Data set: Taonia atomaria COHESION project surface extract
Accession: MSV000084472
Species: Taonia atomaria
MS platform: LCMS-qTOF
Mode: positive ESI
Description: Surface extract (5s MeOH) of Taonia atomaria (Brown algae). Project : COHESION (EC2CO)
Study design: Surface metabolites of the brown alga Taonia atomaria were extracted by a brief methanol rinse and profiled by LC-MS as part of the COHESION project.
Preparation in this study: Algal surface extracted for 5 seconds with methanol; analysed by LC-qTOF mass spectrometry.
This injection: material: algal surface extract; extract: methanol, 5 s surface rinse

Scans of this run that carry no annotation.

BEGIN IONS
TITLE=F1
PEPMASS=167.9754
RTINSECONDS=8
80.9450 251
98.9555 128
114.9709 52
116.9661 603
117.9659 67
121.0287 242
126.9509 99
128.9501 77
130.9818 144
134.9779 69
139.9822 219
144.9618 191
146.0300 61
146.9610 112
149.0235 999
150.0269 96
154.9687 95
167.9770 56
END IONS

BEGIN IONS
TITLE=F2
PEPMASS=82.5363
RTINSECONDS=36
59.5213 24
68.5267 107
71.0286 110
77.5314 359
78.5298 104
80.0343 999
80.5355 179
END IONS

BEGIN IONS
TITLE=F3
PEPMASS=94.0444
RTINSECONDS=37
58.9977 204
59.9997 27
71.0293 239
72.0278 46
77.0080 241
80.0346 999
82.0144 26
89.0398 348
90.0389 108
92.0432 53
END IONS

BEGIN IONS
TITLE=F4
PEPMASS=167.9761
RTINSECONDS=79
65.0387 29
80.9446 51
93.0333 24
98.9561 47
116.9665 137
120.0813 30
121.0285 194
126.9515 23
128.9506 27
130.9822 26
134.9762 34
139.9823 59
144.9610 67
146.0294 40
146.9616 32
149.0233 999
150.0268 76
154.9685 23
END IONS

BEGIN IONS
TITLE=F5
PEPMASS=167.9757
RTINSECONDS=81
65.0387 24
80.9453 44
90.9029 32
98.9557 36
116.9663 120
118.0356 24
121.0284 197
128.9503 21
130.9818 24
139.9818 58
144.9615 71
146.0301 30
146.9619 25
149.0235 999
150.0265 96
154.9687 22
167.9775 20
END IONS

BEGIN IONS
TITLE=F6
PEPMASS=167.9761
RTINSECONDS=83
65.0389 34
80.9451 89
93.0333 41
98.9559 36
110.0086 27
116.9662 197
118.0342 22
121.0280 191
126.9506 26
128.0185 21
130.9812 29
134.9760 23
139.9819 57
144.9614 64
146.0288 52
149.0231 999
150.0268 97
154.9686 22
END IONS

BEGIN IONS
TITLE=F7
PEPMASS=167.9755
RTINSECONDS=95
65.0386 25
80.9452 61
93.0345 23
98.9548 24
116.9665 173
121.0286 204
122.0321 29
126.9505 25
128.9519 32
134.9774 31
139.9826 66
144.9615 75
146.0307 31
146.9619 27
149.0235 999
150.0272 86
154.9696 30
167.9777 22
END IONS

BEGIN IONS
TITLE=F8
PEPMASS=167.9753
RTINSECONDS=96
65.0388 33
80.9450 84
93.0337 31
98.9558 47
115.9699 22
116.9660 178
121.0286 207
123.0135 23
126.9506 34
128.9508 32
130.9815 24
134.9765 26
139.9822 76
144.9605 68
146.0296 43
149.0233 999
150.0268 95
154.9689 30
END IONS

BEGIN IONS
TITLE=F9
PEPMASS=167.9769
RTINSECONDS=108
65.0385 29
80.9449 95
98.9555 67
114.9706 30
116.9663 190
121.0285 205
126.9611 27
128.9505 27
130.9817 36
134.9759 34
139.9822 79
144.9614 74
146.0293 34
149.0233 999
150.0264 102
154.9689 27
167.9772 21
END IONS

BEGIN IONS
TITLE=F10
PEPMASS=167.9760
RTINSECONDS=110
65.0384 32
80.9449 103
93.0334 39
98.9558 66
116.9663 194
121.0281 182
126.9509 34
128.9514 27
134.9768 39
139.9827 97
144.9614 77
146.0300 43
146.9614 25
149.0232 999
150.0273 118
154.9690 36
167.9765 33
END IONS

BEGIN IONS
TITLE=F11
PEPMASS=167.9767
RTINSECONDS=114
65.0383 31
80.9451 112
90.9029 26
93.0339 27
98.9557 67
110.0090 31
114.9710 34
116.9661 250
121.0282 219
126.9507 36
130.9809 29
134.9767 30
139.9824 90
144.9608 93
146.0300 43
149.0232 999
150.0264 113
154.9690 44
END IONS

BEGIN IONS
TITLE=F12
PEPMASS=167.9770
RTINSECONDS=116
65.0388 25
80.9450 97
93.0337 28
98.9559 49
116.9662 221
121.0284 204
126.9508 25
130.9820 21
134.9765 29
139.9825 93
144.9610 84
146.0297 33
146.9607 32
149.0233 999
150.0266 87
154.9686 40
167.9763 24
END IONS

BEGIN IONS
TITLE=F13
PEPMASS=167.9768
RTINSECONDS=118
65.0383 21
80.9449 98
93.0333 30
98.9557 58
115.9696 28
116.9660 215
121.0284 186
126.9510 37
130.9821 24
134.9771 34
139.9818 111
144.9607 99
146.9613 29
149.0232 999
150.0267 86
154.9695 41
167.9770 33
END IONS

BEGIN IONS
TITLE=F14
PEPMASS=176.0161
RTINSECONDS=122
55.9348 26
63.0025 25
72.9860 33
78.9970 67
97.0078 617
106.9918 598
108.9589 36
116.9766 387
118.0353 39
120.0242 33
123.0142 30
125.0024 999
130.0080 49
143.0140 43
146.9603 26
148.0185 115
152.9977 72
176.0132 38
END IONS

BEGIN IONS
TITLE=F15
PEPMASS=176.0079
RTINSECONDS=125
55.9344 24
72.9866 24
78.9971 89
88.9809 21
97.0077 566
106.9919 571
116.9762 329
120.0228 38
123.0138 22
125.0026 999
130.0085 41
139.0184 22
143.0126 71
146.0296 41
148.0189 93
152.9977 50
153.9558 27
158.0018 28
END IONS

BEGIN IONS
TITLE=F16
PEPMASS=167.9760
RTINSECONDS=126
65.0391 26
80.9451 109
98.9557 46
116.9661 294
118.0347 22
121.0288 203
126.9499 34
128.9510 32
134.9761 45
139.9823 114
142.9669 22
144.9612 107
146.0302 48
146.9619 34
149.0232 999
150.0266 103
154.9691 45
167.9770 23
END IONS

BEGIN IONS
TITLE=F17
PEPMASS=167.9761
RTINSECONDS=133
65.0382 33
80.9450 125
93.0336 30
98.9552 74
114.9712 30
116.9663 323
121.0285 195
126.9510 40
130.9814 26
134.9771 44
139.9824 137
144.9612 117
146.0299 54
146.9606 29
149.0235 999
150.0267 100
154.9693 56
167.9768 34
END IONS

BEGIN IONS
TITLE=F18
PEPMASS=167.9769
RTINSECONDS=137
80.9452 113
98.9557 55
114.9713 36
116.9663 262
118.0358 28
121.0285 195
123.0145 28
126.9501 48
130.9823 28
134.9772 52
139.9824 159
144.9612 143
146.0301 39
146.9594 27
149.0235 999
150.0267 95
154.9691 55
167.9776 33
END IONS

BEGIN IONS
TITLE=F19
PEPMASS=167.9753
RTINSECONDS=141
65.0382 23
80.9452 141
93.0332 28
98.9560 90
115.9689 29
116.9658 312
118.9637 23
121.0284 190
126.9508 47
134.9760 48
138.9870 27
139.9818 140
144.9608 142
146.0299 54
149.0233 999
150.0265 93
154.9692 50
167.9776 42
END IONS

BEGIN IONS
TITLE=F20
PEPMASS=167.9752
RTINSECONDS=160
65.0386 34
80.9449 145
98.9558 101
108.9404 31
110.0084 31
116.9663 395
121.0284 180
126.9504 38
130.9824 29
134.9770 68
136.9458 28
139.9820 176
144.9613 162
146.0307 51
149.0231 999
150.0266 87
154.9695 52
167.9768 45
END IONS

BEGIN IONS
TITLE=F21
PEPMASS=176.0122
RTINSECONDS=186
55.9349 29
78.9967 79
88.9812 31
97.0077 569
106.9919 498
116.9762 289
120.0241 27
123.0139 25
125.0027 999
130.0091 40
130.9812 25
131.9737 35
143.0128 80
146.0293 30
146.9610 29
148.0183 93
152.9978 35
176.0142 46
END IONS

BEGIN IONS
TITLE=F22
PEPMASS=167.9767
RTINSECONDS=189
80.9450 305
98.9559 166
108.9404 59
114.9711 56
115.9698 54
116.9662 620
117.9664 55
121.0286 195
126.9514 57
128.9505 60
134.9770 118
139.9820 294
144.9610 319
146.0294 97
149.0233 999
150.0262 87
154.9689 82
167.9774 77
END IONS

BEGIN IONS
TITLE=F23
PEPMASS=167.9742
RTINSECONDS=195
80.9450 250
93.0340 52
98.9559 162
108.9405 51
114.9708 54
116.9662 539
121.0284 169
126.9509 54
130.9813 45
131.9532 56
134.9762 113
139.9822 282
144.9611 255
146.0293 62
149.0235 999
150.0264 78
154.9688 82
167.9776 77
END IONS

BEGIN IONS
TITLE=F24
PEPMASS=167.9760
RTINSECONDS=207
80.9451 306
98.9555 151
108.9398 46
114.9714 68
116.9663 820
117.9660 69
121.0288 209
126.9503 99
128.0193 54
134.9764 122
136.9462 47
139.9823 327
144.9614 276
146.0308 48
149.0235 999
150.0270 96
154.9695 100
167.9773 89
END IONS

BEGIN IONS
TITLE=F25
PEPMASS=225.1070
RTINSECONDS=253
55.9344 168
97.9689 585
108.9580 162
128.9503 352
130.9817 516
131.9734 303
140.9666 175
141.9578 427
145.9294 304
146.9607 299
154.9644 234
158.9763 605
159.9690 450
163.9404 436
177.9799 172
181.9500 999
184.9687 746
202.9787 168
END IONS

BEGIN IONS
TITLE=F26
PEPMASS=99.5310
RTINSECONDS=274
60.0445 999
71.0616 55
97.0093 61
END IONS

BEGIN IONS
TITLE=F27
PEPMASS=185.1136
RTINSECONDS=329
56.9650 48
84.9596 281
97.9691 95
102.9946 124
111.9992 128
116.9663 48
118.9636 45
121.0046 224
130.0101 369
130.9819 97
131.9818 100
132.9787 134
139.0153 999
142.0195 44
149.0233 637
150.0263 109
151.0246 45
162.0090 59
END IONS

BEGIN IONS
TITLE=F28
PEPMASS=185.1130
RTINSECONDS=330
84.9598 174
88.9971 57
97.9687 117
102.9939 170
112.0002 137
116.9671 48
118.9624 81
121.0051 197
126.9687 71
130.0100 499
131.9811 108
132.9784 122
134.9574 36
139.0150 999
148.9763 36
149.0231 732
157.0026 35
162.0083 52
END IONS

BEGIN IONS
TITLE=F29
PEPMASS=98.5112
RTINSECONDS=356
53.0395 53
55.0538 106
56.9653 135
60.0445 999
END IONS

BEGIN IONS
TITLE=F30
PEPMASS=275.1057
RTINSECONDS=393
55.9347 87
146.9619 81
149.0224 104
183.0483 134
195.9096 122
199.0440 93
203.9389 207
211.0190 262
213.9232 298
216.9974 188
218.0036 74
235.0079 437
236.0093 129
243.0353 107
253.0195 999
255.0097 147
273.1021 90
273.1681 432
END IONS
